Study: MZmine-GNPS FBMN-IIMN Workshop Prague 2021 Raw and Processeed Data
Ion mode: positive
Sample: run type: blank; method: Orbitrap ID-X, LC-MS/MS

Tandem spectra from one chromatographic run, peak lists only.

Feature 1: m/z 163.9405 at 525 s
(55.9343 | 8) (58.9975 | 20)
(72.9367 | 36) (77.0082 | 8)
(82.0135 | 73) (90.9473 | 17)
(98.9548 | 7) (99.9551 | 9)
(100.0240 | 100) (113.9634 | 12)
(117.9658 | 14) (118.0344 | 10)
(127.0177 | 24) (129.0150 | 25)

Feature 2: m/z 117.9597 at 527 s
(58.0648 | 100) (59.0726 | 70)
(76.9326 | 7)

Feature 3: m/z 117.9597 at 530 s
(58.0650 | 100) (59.0728 | 67)
(76.9327 | 6)

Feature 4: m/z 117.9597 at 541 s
(58.0650 | 100) (59.0728 | 68)
(76.9328 | 7)

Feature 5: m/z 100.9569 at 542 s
(58.0285 | 8) (59.0601 | 100)
(60.0442 | 10)

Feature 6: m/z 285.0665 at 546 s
(72.9369 | 24) (90.9474 | 22)
(98.9612 | 26) (113.9633 | 100)
(113.9758 | 16) (115.9638 | 79)
(116.9716 | 93) (131.9740 | 22)
(133.9745 | 16) (141.9579 | 16)
(210.8835 | 25) (228.8940 | 25)
(233.8996 | 36) (238.8789 | 23)

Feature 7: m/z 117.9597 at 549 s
(58.0649 | 100) (59.0727 | 67)
(76.9327 | 8)

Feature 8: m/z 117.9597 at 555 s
(58.0649 | 100) (59.0727 | 65)
(76.9327 | 7)

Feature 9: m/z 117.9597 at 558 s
(58.0649 | 100) (59.0727 | 69)
(76.9327 | 8)

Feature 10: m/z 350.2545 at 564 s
(105.0733 | 44) (107.0523 | 5)
(109.0318 | 13) (115.0943 | 9)
(133.1048 | 100) (135.0840 | 20)
(143.0895 | 27) (156.1208 | 5)
(171.1211 | 23) (274.1671 | 4)

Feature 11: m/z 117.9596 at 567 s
(58.0649 | 100) (59.0727 | 68)
(76.9327 | 8) (94.9433 | 5)

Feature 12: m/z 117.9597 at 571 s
(58.0649 | 100) (59.0727 | 68)
(76.9327 | 7)
